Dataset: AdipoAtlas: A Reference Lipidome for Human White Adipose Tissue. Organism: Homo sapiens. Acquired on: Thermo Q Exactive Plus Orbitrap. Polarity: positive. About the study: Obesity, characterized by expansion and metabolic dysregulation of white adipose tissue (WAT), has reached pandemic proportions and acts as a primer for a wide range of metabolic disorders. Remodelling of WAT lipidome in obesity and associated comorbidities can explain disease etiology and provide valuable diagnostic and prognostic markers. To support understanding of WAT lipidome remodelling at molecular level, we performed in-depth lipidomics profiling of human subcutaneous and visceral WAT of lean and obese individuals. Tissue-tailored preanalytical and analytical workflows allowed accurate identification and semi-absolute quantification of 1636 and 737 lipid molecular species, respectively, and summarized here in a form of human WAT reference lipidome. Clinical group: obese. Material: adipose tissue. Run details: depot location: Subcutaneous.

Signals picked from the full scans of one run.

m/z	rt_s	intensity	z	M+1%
118.087	707	2.4e6	-	-
214.085	707	2.3e6	-	-
159.011	708	1.9e6	-	-
144.982	709	1.0e7	-	-
103.956	709	2.7e6	-	-
118.087	710	2.5e6	-	-
103.132	710	1.2e7	-	-
141.000	710	7.6e6	-	-
214.084	710	2.2e6	-	-
226.952	711	2.8e6	-	-
144.982	713	9.5e6	-	-
214.085	714	2.0e6	-	-
141.000	715	7.6e6	-	-
159.011	717	1.9e6	-	-
146.980	718	5.0e6	-	-
103.132	719	1.1e7	-	-
144.982	719	9.9e6	-	-
159.011	719	1.9e6	-	-
118.087	720	2.4e6	-	-
158.027	720	2.6e7	-	-
103.956	723	2.8e6	-	-
118.087	723	2.6e6	-	-
214.084	723	2.3e6	-	-
141.000	723	7.9e6	-	-
149.023	724	2.6e6	-	-
214.095	725	2.2e6	-	-
215.089	726	2.1e6	-	-
214.084	726	2.1e6	-	-
226.952	727	3.0e6	-	-
146.980	728	4.7e6	-	-
226.952	730	2.9e6	-	-
144.982	731	1.1e7	-	-
141.000	731	7.7e6	-	-
158.027	734	2.4e7	-	-
141.000	734	7.2e6	-	-
100.076	734	4.4e6	-	-
146.980	735	5.1e6	1	6
118.087	735	2.5e6	-	-
214.084	736	2.7e6	-	-
141.000	737	7.9e6	-	-
144.982	738	1.0e7	-	-
100.076	738	4.2e6	-	-
103.956	738	2.5e6	-	-
226.952	742	3.2e6	-	-
214.085	742	2.3e6	-	-
103.956	744	2.7e6	-	-
158.027	744	2.5e7	-	-
141.001	744	7.9e6	1	8
118.087	744	2.6e6	-	-
103.956	747	2.7e6	-	-
214.085	748	2.0e6	-	-
214.095	748	2.0e6	-	-
146.980	749	5.1e6	-	-
215.089	751	2.3e6	-	-
158.027	753	2.6e7	-	-
100.076	753	4.5e6	-	-
149.023	753	2.4e6	-	-
103.132	754	1.2e7	-	-
226.952	754	3.1e6	-	-
144.982	757	1.1e7	-	-
146.980	757	4.9e6	-	-
214.085	758	2.1e6	-	-
158.027	760	2.5e7	-	-
141.001	760	7.9e6	-	-
149.023	761	2.6e6	-	-
226.952	761	2.9e6	-	-
214.095	763	2.3e6	-	-
214.084	764	2.5e6	-	-
146.980	764	5.1e6	-	-
103.956	766	2.7e6	-	-
144.982	767	1.1e7	-	-
103.956	768	2.5e6	-	-
158.027	768	2.6e7	-	-
141.000	768	8.0e6	-	-
236.072	768	2.8e6	-	-
214.095	768	2.0e6	-	-
226.952	770	2.9e6	-	-
215.089	771	2.2e6	-	-
144.982	772	1.1e7	-	-
118.087	772	2.6e6	-	-
146.980	773	5.0e6	-	-
103.956	773	3.0e6	-	-
158.027	774	2.5e7	1	7
214.084	775	2.6e6	-	-
705.543	775	2.0e6	-	-
689.569	775	2.4e6	1	44
141.000	776	7.6e6	-	-
149.023	776	2.6e6	-	-
684.614	776	2.1e6	-	-
118.087	776	2.6e6	-	-
214.084	777	2.5e6	-	-
149.023	780	2.4e6	-	-
226.952	784	3.0e6	-	-
141.000	784	7.9e6	-	-
103.132	785	1.1e7	-	-
146.980	785	4.7e6	-	-
214.095	786	2.1e6	-	-
103.956	786	2.6e6	-	-
158.027	787	2.4e7	-	-
226.952	787	3.3e6	-	-
715.585	787	2.0e6	-	-
144.982	787	1.1e7	-	-
146.980	787	5.3e6	-	-
214.084	787	2.3e6	-	-
144.982	790	1.0e7	-	-
146.980	790	4.8e6	-	-
141.000	792	7.9e6	-	-
103.956	793	2.6e6	-	-
118.087	793	2.3e6	-	-
159.011	795	1.9e6	-	-
103.132	797	1.1e7	-	-
141.000	797	7.8e6	-	-
199.189	797	2.1e6	1	8
149.023	797	2.5e6	-	-
144.982	799	1.1e7	-	-
103.132	799	1.2e7	-	-
146.980	799	5.3e6	-	-
226.952	801	3.0e6	-	-
214.084	803	2.4e6	-	-
103.956	803	2.8e6	-	-
146.980	805	4.7e6	-	-
226.952	806	3.0e6	-	-
216.086	806	1.5e7	-	-
214.085	806	2.2e6	-	-
158.027	807	2.5e7	-	-
141.001	807	8.2e6	-	-
146.980	807	4.9e6	-	-
149.023	807	2.6e6	-	-
736.645	808	2.5e6	1	50
757.574	809	2.7e6	1	53
118.087	809	2.6e6	-	-
158.027	811	2.6e7	-	-
741.600	811	3.1e6	-	-
215.089	811	2.4e6	-	-
103.956	814	2.7e6	-	-
149.023	814	2.5e6	-	-
118.087	814	2.5e6	-	-
158.027	816	2.4e7	-	-
214.085	817	2.4e6	-	-
158.027	818	2.5e7	-	-
141.000	818	7.1e6	-	-
146.980	819	5.0e6	-	-
144.982	819	1.1e7	-	-
103.956	822	2.5e6	-	-
159.011	823	2.0e6	-	-
226.952	825	2.9e6	-	-
146.980	825	5.3e6	-	-
125.986	825	1.9e6	-	-
118.087	826	2.4e6	-	-
158.027	827	2.4e7	-	-
146.980	828	4.7e6	-	-
214.084	828	2.2e6	-	-
158.027	829	2.4e7	-	-
141.000	830	7.7e6	-	-
103.956	830	2.7e6	-	-
144.982	832	1.1e7	-	-
146.980	832	5.1e6	-	-
226.952	832	3.0e6	1	5
103.956	832	2.9e6	-	-
118.087	832	2.5e6	-	-
149.023	833	2.6e6	-	-
214.095	833	2.1e6	1	11
158.027	834	2.5e7	-	-
159.011	835	1.9e6	-	-
146.980	839	5.2e6	-	-
158.027	840	2.6e7	-	-
141.001	840	8.2e6	-	-
226.952	840	2.8e6	-	-
103.956	840	2.5e6	-	-
118.087	843	2.5e6	-	-
158.027	844	2.5e7	-	-
141.001	844	7.5e6	-	-
146.980	845	4.8e6	-	-
214.084	845	2.7e6	-	-
103.132	846	1.1e7	-	-
215.089	847	2.2e6	-	-
226.952	847	3.0e6	-	-
141.000	848	7.9e6	-	-
100.076	848	4.0e6	-	-
214.085	849	2.5e6	-	-
158.027	850	2.4e7	-	-
144.982	850	1.1e7	-	-
199.189	850	2.2e6	-	-
149.023	851	2.6e6	-	-
215.089	852	2.1e6	-	-
158.027	854	2.5e7	-	-
226.952	854	3.0e6	-	-
214.084	854	2.4e6	-	-
146.980	855	5.3e6	-	-
103.956	855	2.9e6	-	-
144.982	855	1.1e7	-	-
141.000	857	7.8e6	1	9
146.980	858	4.9e6	-	-
226.952	861	3.1e6	-	-
226.952	862	2.9e6	-	-
103.132	864	1.2e7	-	-
214.084	865	2.1e6	-	-
125.987	865	1.9e6	1	4
146.980	867	5.1e6	-	-
141.001	868	7.5e6	-	-
158.027	868	2.4e7	-	-
144.982	868	1.1e7	-	-
226.952	869	2.9e6	-	-
125.986	870	2.0e6	-	-
118.087	870	2.5e6	-	-
214.085	871	2.1e6	-	-
149.023	872	2.7e6	-	-
215.089	872	2.4e6	-	-
146.980	872	4.7e6	-	-
214.084	873	2.2e6	-	-
144.982	874	1.1e7	-	-
146.980	874	5.3e6	-	-
100.076	876	4.6e6	-	-
159.011	876	2.0e6	-	-
226.952	877	3.3e6	-	-
103.956	877	2.6e6	-	-
125.986	877	1.9e6	-	-
141.000	879	8.0e6	-	-
149.023	879	2.4e6	-	-
214.095	879	2.1e6	-	-
158.027	880	2.6e7	-	-
146.980	881	4.8e6	-	-
103.956	881	2.6e6	1	5
214.084	884	2.5e6	-	-
103.956	886	2.4e6	-	-
141.001	887	8.0e6	-	-
159.030	887	2.0e6	-	-
835.621	887	1.9e6	-	-
149.023	887	2.7e6	-	-
226.952	888	3.0e6	-	-
146.980	888	5.2e6	-	-
158.027	891	2.6e7	-	-
103.132	892	1.1e7	-	-
144.982	894	1.1e7	-	-
214.084	894	2.2e6	-	-
158.027	895	2.4e7	-	-
146.980	895	5.1e6	-	-
141.001	895	7.9e6	-	-
103.956	895	2.7e6	-	-
733.574	896	3.4e6	1	48
717.600	896	4.5e6	1	51
712.645	898	5.0e6	1	51
159.011	898	2.1e6	-	-
146.980	899	4.9e6	-	-
149.023	899	2.5e6	-	-
103.132	900	1.1e7	-	-
214.084	900	2.5e6	-	-
158.027	900	2.4e7	-	-
146.980	901	4.6e6	1	8
146.980	903	5.0e6	-	-
738.661	903	9.9e6	1	49
226.952	904	2.7e6	-	-
141.001	904	7.5e6	-	-
744.619	904	4.1e6	1	29
144.982	905	1.0e7	-	-
100.076	905	4.3e6	-	-
759.590	906	6.0e6	1	49
146.980	906	4.8e6	-	-
743.616	906	8.3e6	-	-
226.952	906	2.8e6	-	-
149.023	906	2.5e6	-	-
214.084	908	2.1e6	-	-
158.027	909	2.4e7	-	-
146.980	909	4.6e6	-	-
159.011	910	2.3e6	-	-
141.001	911	7.8e6	-	-
144.982	911	1.1e7	-	-
103.956	911	2.7e6	-	-
146.980	912	4.9e6	-	-
214.085	913	2.3e6	-	-
141.000	914	7.4e6	-	-
214.095	914	2.0e6	1	10
144.982	915	1.1e7	-	-
149.023	915	2.4e6	-	-
103.132	916	1.0e7	-	-
141.000	919	7.5e6	-	-
226.952	919	3.1e6	-	-
214.084	919	2.9e6	-	-
144.982	920	1.1e7	-	-
146.980	921	5.1e6	-	-
141.000	922	7.9e6	-	-
226.952	922	3.0e6	-	-
214.095	922	2.2e6	-	-
146.980	923	5.0e6	-	-
103.956	925	2.8e6	1	4
216.086	925	1.5e7	-	-
141.000	925	7.8e6	-	-
215.089	925	2.5e6	-	-
159.011	928	2.3e6	-	-
158.027	929	2.4e7	-	-
764.676	930	9.5e6	1	51
769.632	930	8.9e6	1	49
785.606	930	6.6e6	1	57
146.980	932	4.6e6	-	-
141.000	933	8.1e6	-	-
214.085	934	2.3e6	-	-
226.952	934	3.0e6	-	-
146.980	936	4.8e6	-	-
214.084	937	2.3e6	-	-
226.952	938	3.2e6	1	5
118.087	938	2.4e6	-	-
159.011	939	2.1e6	1	9
144.982	941	1.1e7	-	-
103.956	941	2.6e6	-	-
159.011	942	2.0e6	-	-
790.692	943	8.0e6	1	48
812.624	943	2.9e6	-	-
103.956	944	2.7e6	-	-
795.647	945	6.7e6	1	56
811.621	945	5.2e6	-	-
199.189	946	2.0e6	-	-
214.084	947	2.8e6	-	-
103.956	947	2.7e6	-	-
146.980	947	5.1e6	-	-
158.027	948	2.5e7	-	-
159.011	951	2.1e6	-	-
214.084	952	1.9e6	-	-
158.027	952	2.3e7	-	-
146.980	952	4.9e6	-	-
103.132	954	1.1e7	-	-
146.980	954	4.9e6	-	-
214.085	955	2.4e6	-	-
118.087	955	2.3e6	-	-
158.027	956	2.5e7	-	-
144.982	957	1.1e7	-	-
158.027	959	2.6e7	-	-
141.000	959	8.2e6	-	-
214.084	959	2.6e6	-	-
159.011	960	2.0e6	-	-
158.027	962	2.4e7	1	7
214.095	962	2.2e6	-	-
118.087	963	2.4e6	-	-
103.956	965	2.7e6	-	-
214.084	965	2.2e6	-	-
226.952	966	3.1e6	-	-
141.000	967	7.1e6	-	-
103.132	969	1.1e7	-	-
144.982	969	1.0e7	-	-
149.023	969	2.8e6	-	-
199.189	969	2.2e6	-	-
141.000	970	8.2e6	-	-
144.982	971	1.1e7	-	-
146.980	973	4.8e6	-	-
214.095	973	2.0e6	-	-
159.011	974	1.9e6	1	10
125.986	975	1.9e6	1	5
146.980	975	4.9e6	-	-
212.074	975	2.2e6	-	-
159.011	977	2.1e6	-	-
158.027	977	2.5e7	-	-
214.085	977	2.5e6	-	-
214.095	978	2.1e6	-	-
216.085	979	1.5e7	-	-
141.000	979	8.1e6	-	-
159.030	979	1.9e6	-	-
821.663	980	8.4e6	-	-
214.084	980	2.6e6	-	-
103.956	980	2.6e6	-	-
100.076	980	4.3e6	-	-
816.707	981	1.0e7	1	56
822.666	981	4.7e6	1	29
837.637	982	6.7e6	1	59
215.089	982	2.4e6	-	-
144.982	983	1.0e7	-	-
226.952	983	3.1e6	-	-
146.980	984	5.0e6	-	-
215.089	984	2.4e6	-	-
141.000	985	8.0e6	-	-
103.956	987	2.6e6	-	-
159.011	989	1.9e6	-	-
118.087	990	2.3e6	-	-
141.000	991	8.0e6	-	-
214.084	991	2.4e6	-	-
144.982	991	1.0e7	-	-
103.956	992	2.6e6	-	-
216.096	993	1.9e6	-	-
146.980	995	4.9e6	-	-
103.956	995	2.7e6	-	-
158.027	996	2.6e7	-	-
141.000	996	7.9e6	-	-
146.980	997	4.8e6	-	-
226.952	1000	3.1e6	-	-
199.189	1000	2.2e6	1	6
118.087	1000	2.2e6	-	-
158.027	1001	2.6e7	-	-
141.000	1001	8.2e6	-	-
214.085	1002	2.4e6	-	-
141.000	1005	7.9e6	-	-
214.095	1005	2.1e6	-	-
146.980	1006	5.1e6	-	-
214.084	1006	2.2e6	-	-
103.132	1007	1.1e7	-	-
144.982	1007	1.1e7	-	-
214.095	1007	1.9e6	-	-
159.011	1007	1.9e6	-	-
863.653	1008	5.3e6	1	60
848.682	1008	3.8e6	1	35
125.986	1008	1.9e6	-	-
226.952	1009	3.1e6	-	-
842.723	1010	7.2e6	1	60
